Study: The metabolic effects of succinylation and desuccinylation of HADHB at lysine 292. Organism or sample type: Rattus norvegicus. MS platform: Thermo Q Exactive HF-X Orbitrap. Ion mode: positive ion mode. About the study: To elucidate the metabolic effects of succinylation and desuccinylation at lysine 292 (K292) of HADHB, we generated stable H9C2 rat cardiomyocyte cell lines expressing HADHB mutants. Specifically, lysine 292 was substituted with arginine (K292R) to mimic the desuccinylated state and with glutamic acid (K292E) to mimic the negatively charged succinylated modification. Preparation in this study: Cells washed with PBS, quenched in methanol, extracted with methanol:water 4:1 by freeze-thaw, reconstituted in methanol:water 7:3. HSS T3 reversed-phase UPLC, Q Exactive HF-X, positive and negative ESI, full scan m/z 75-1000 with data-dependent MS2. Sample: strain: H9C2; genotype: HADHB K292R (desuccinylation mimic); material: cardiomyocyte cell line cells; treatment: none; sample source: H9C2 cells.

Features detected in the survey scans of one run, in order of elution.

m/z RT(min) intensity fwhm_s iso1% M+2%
199.1695 6.58 2.0e6 4 - -
90.3240 6.58 1.9e6 3 - -
275.2010 6.58 1.8e6 3 - -
487.2966 6.58 1.8e6 20 - -
120.9663 6.58 1.6e6 20 - -
709.5399 6.58 1.5e6 3 - -
392.2878 6.58 1.4e6 12 - -
183.3845 6.58 1.3e6 12 - -
83.1682 6.58 1.1e6 8 - -
353.0995 6.59 8.5e6 5 - -
374.3639 6.59 8.1e6 7 19 -
380.3187 6.59 6.6e6 5 - -
105.0425 6.59 5.5e6 49 - -
234.1856 6.59 4.8e6 5 - -
691.5585 6.59 3.8e6 14 - -
195.1380 6.59 3.1e6 4 - -
510.3911 6.59 2.6e6 10 - -
677.5515 6.59 2.2e6 21 - -
269.1751 6.59 2.2e6 4 - -
247.2353 6.59 1.6e6 3 - -
251.2002 6.59 1.3e6 5 - -
82.5831 6.59 1.2e6 5 - -
87.0620 6.59 1.1e6 6 - -
79.8365 6.59 9.6e5 9 - -
790.5756 6.61 6.0e6 11 - -
572.3366 6.61 3.9e6 7 - -
219.1016 6.61 2.8e6 4 - -
742.5323 6.61 2.7e6 35 - -
194.1542 6.61 2.5e6 5 - -
469.3483 6.61 2.1e6 14 - -
609.5236 6.61 1.5e6 4 - -
78.3971 6.61 1.5e6 28 - -
78.5050 6.61 1.4e6 18 - -
84.3979 6.61 1.2e6 16 - -
93.0704 6.61 1.1e6 4 - -
774.5370 6.62 8.6e6 13 - -
708.5464 6.62 8.0e6 25 - -
835.6033 6.62 4.1e6 34 - -
201.1641 6.62 3.0e6 5 - -
228.2686 6.62 2.8e6 11 - -
741.5233 6.62 2.6e6 21 - -
78.5028 6.62 1.9e6 23 - -
759.6566 6.62 1.4e6 6 - -
189.6382 6.62 1.3e6 7 - -
125.5750 6.62 1.1e6 4 - -
89.8410 6.62 1.0e6 5 - -
78.1734 6.63 8.8e6 42 - -
767.5820 6.63 8.6e6 15 - -
716.5703 6.63 7.4e6 14 - -
209.1532 6.63 6.4e6 6 - -
770.5729 6.63 6.4e6 11 43 -
461.3678 6.63 6.1e6 5 39 -
344.3007 6.63 4.6e6 6 - -
764.5575 6.63 4.5e6 4 - -
78.1761 6.63 4.4e6 43 - -
252.1589 6.63 4.2e6 4 - -
460.3597 6.63 4.2e6 4 - -
811.6032 6.63 4.1e6 8 - -
147.0805 6.63 3.2e6 5 - -
175.8888 6.63 3.1e6 38 - -
81.5047 6.63 3.1e6 36 - -
81.3961 6.63 3.0e6 36 - -
181.1222 6.63 2.6e6 7 - -
105.0827 6.63 2.5e6 4 - -
663.4527 6.63 2.3e6 7 - -
183.1339 6.63 2.1e6 17 - -
159.1168 6.63 1.8e6 5 - -
81.1696 6.63 1.7e6 16 - -
84.3954 6.63 1.7e6 19 - -
416.3547 6.63 1.6e6 3 - -
759.4880 6.63 1.5e6 5 - -
313.2364 6.63 1.4e6 15 - -
78.2789 6.63 1.3e6 7 - -
717.5968 6.64 9.4e6 32 - -
832.5796 6.64 8.8e6 19 58 -
81.3930 6.64 6.4e6 19 - -
796.5882 6.64 5.0e6 12 45 -
794.5750 6.64 4.9e6 25 43 -
326.2917 6.64 4.3e6 4 - -
78.2849 6.64 4.3e6 40 - -
728.5172 6.64 4.1e6 20 44 -
238.0354 6.64 3.6e6 4 - -
84.2836 6.64 3.6e6 31 - -
804.5509 6.64 3.4e6 16 - -
437.3449 6.64 3.3e6 4 - -
791.5789 6.64 2.7e6 8 - -
312.3269 6.64 2.6e6 11 - -
436.2815 6.64 2.6e6 5 - -
97.2974 6.64 2.1e6 3 - -
125.0000 6.64 2.1e6 10 - -
731.5987 6.64 2.0e6 22 - -
86.9532 6.64 1.4e6 11 - -
87.1743 6.64 1.3e6 15 - -
387.2904 6.66 7.3e6 4 - -
327.2970 6.66 7.1e6 6 - -
297.0823 6.66 7.0e6 5 - -
346.3329 6.66 6.9e6 7 - -
570.3522 6.66 6.1e6 4 - -
407.3865 6.66 5.0e6 30 - -
740.5272 6.66 4.0e6 3 - -
